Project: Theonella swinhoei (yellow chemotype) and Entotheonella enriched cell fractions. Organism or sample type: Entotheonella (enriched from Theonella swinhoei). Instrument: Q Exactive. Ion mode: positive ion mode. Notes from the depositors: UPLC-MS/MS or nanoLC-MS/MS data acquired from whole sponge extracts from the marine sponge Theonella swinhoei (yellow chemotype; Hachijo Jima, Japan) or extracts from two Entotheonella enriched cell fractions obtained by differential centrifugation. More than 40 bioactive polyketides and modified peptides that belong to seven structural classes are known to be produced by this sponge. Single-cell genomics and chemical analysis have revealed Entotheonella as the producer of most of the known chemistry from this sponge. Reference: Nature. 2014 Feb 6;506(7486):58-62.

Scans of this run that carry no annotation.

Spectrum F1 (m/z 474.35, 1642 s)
117.0913:8 | 133.0860:24 | 135.0805:8 | 144.1019:11 | 177.0884:6 | 236.1492:100 | 237.1524:12 | 295.1720:5
456.3682:49 | 457.3716:16

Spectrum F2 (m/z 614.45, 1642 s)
133.0860:16 | 149.0235:3 | 177.1123:4 | 227.2005:100 | 228.2039:32 | 229.2062:3 | 255.2320:3 | 309.2034:24
310.2067:4 | 329.1720:9

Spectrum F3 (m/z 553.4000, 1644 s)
133.0861:11 | 223.0637:19 | 225.0429:8 | 227.2005:100 | 228.2040:17 | 255.2318:48 | 285.0095:21 | 299.0617:17
355.0698:32 | 356.0701:10

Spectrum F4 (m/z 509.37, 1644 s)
117.0914:3 | 125.0000:3 | 133.0860:7 | 184.0734:100 | 185.0771:6 | 227.2006:43 | 228.2043:7 | 255.2318:17
490.3283:3 | 492.3438:3

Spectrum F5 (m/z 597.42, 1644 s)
133.0861:20 | 227.2006:100 | 228.2040:16 | 255.2318:56 | 256.2354:7 | 285.0091:5 | 287.0068:4 | 299.0616:10
309.2036:43 | 310.2070:10

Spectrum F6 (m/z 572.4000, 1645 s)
133.0860:27 | 157.1224:8 | 175.1328:17 | 177.1121:7 | 227.2004:100 | 228.2040:22 | 389.2521:7 | 447.2928:8
505.3356:6 | 563.3776:5

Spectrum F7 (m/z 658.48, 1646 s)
149.0234:11 | 177.0549:2 | 177.1124:2 | 227.2006:100 | 228.2038:34 | 229.2062:4 | 255.2319:3 | 281.1724:4
401.2662:3 | 577.3923:2

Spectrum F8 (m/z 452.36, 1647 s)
87.0446:4 | 89.0603:7 | 98.9847:26 | 103.0758:4 | 117.0914:3 | 133.0861:3 | 210.9503:5 | 227.2005:100
228.2038:16 | 313.2736:8

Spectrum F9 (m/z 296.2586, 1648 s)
67.0550:45 | 69.0707:46 | 81.0705:92 | 83.0861:40 | 95.0861:100 | 97.1017:30 | 109.1016:77 | 121.1015:33
123.1171:39 | 161.0961:33

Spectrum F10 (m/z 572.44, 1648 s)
133.0861:32 | 157.1221:7 | 175.1331:14 | 177.1124:8 | 227.2004:100 | 228.2037:22 | 389.2502:8 | 447.2935:7
505.3350:6 | 513.1921:7

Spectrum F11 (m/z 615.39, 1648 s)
133.0860:58 | 149.0231:4 | 177.1120:15 | 227.2004:100 | 228.2039:24 | 229.2051:5 | 309.2032:37 | 310.2066:6
329.1722:12 | 357.2037:3

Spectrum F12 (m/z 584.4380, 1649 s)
57.0707:2 | 59.0500:17 | 71.0863:2 | 89.0603:5 | 103.0758:13 | 133.0861:2 | 149.0234:3 | 157.0860:3
227.2005:100 | 228.2040:17

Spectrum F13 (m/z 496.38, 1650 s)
103.0758:5 | 104.1074:42 | 125.0001:3 | 133.0861:3 | 184.0733:92 | 185.0769:5 | 227.2004:100 | 228.2038:17
313.2738:3 | 478.3288:4

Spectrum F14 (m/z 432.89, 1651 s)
98.9846:100 | 119.0858:11 | 129.0528:1 | 133.0860:8 | 135.0804:5 | 177.1120:2 | 208.9532:8 | 210.9501:8
227.2003:20 | 388.2304:6

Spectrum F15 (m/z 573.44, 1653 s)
133.0860:100 | 134.0892:10 | 177.1123:23 | 185.1897:8 | 227.2004:35 | 228.2040:35 | 389.2522:10 | 447.2928:9
505.3326:8 | 513.1922:8

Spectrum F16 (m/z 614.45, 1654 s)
133.0860:17 | 149.0233:4 | 177.1125:5 | 227.2004:100 | 228.2038:28 | 229.2048:3 | 255.2321:3 | 309.2032:15
310.2071:2 | 329.1726:5

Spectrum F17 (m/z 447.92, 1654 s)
98.9847:100 | 208.9532:32 | 210.9501:18 | 227.2005:3 | 247.0263:4 | 255.2316:4 | 318.9220:3 | 320.9189:5
360.0285:4 | 361.0261:4

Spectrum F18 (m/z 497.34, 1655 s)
103.0757:4 | 104.1074:38 | 105.1107:3 | 125.0001:3 | 184.0733:86 | 185.0769:5 | 227.2004:100 | 228.2039:18
313.2731:3 | 478.3290:4

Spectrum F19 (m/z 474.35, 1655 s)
117.0913:7 | 133.0860:17 | 135.0804:7 | 144.1019:11 | 177.0885:5 | 236.1491:100 | 237.1526:12 | 295.1725:5
456.3680:50 | 457.3717:17

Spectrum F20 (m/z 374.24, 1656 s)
135.0805:100 | 136.0838:9 | 173.1325:7 | 179.1067:14 | 195.0839:11 | 211.0787:40 | 286.0097:7 | 319.1360:20
358.1957:75 | 359.1989:20

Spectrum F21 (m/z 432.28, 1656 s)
98.9847:100 | 119.0858:13 | 133.0860:10 | 135.0806:6 | 177.1123:2 | 208.9531:8 | 210.9502:7 | 218.9953:2
227.2007:2 | 388.2305:5

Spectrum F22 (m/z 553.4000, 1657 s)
133.0860:43 | 177.1122:9 | 223.0638:15 | 227.2005:100 | 228.2038:17 | 255.2317:48 | 285.0094:19 | 299.0612:13
355.0695:28 | 375.1984:9

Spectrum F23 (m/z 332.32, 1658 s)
95.0861:4 | 98.9846:100 | 109.1015:4 | 122.0814:4 | 125.0963:4 | 176.9890:7 | 223.0635:12 | 299.2579:5
303.1772:10 | 332.3154:10

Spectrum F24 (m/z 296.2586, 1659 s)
67.0550:43 | 69.0707:39 | 81.0705:82 | 83.0862:33 | 95.0861:100 | 97.1017:25 | 109.1016:64 | 121.1015:30
123.1171:36 | 135.1169:24

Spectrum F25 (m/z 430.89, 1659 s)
98.9847:100 | 119.0858:21 | 133.0651:2 | 133.0860:17 | 135.0805:10 | 177.1124:4 | 208.9531:10 | 210.9501:6
218.9950:3 | 227.2004:2

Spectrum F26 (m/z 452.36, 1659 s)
98.9847:29 | 103.0758:3 | 117.0914:2 | 133.0861:3 | 208.9534:4 | 210.9502:7 | 212.9472:2 | 227.2005:100
228.2039:16 | 313.2736:8

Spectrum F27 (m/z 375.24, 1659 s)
133.0651:5 | 135.0806:100 | 136.0838:11 | 155.0161:5 | 179.1066:13 | 211.0787:34 | 227.2010:6 | 319.1360:17
358.1958:67 | 359.1993:18

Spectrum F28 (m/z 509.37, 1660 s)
117.0914:4 | 125.0000:4 | 133.0861:17 | 177.1124:3 | 184.0733:100 | 185.0772:6 | 227.2005:66 | 228.2040:10
255.2315:21 | 492.3460:3

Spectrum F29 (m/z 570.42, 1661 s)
133.0860:45 | 141.1640:3 | 157.1222:6 | 175.1327:9 | 177.1121:13 | 185.1898:3 | 227.2005:100 | 228.2038:27
233.1747:3 | 255.2306:4

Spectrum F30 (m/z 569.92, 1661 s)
133.0860:19 | 157.1223:4 | 175.1329:6 | 177.1122:5 | 227.2005:100 | 228.2038:21 | 229.2053:2 | 233.1742:2
255.2317:3 | 309.2010:2
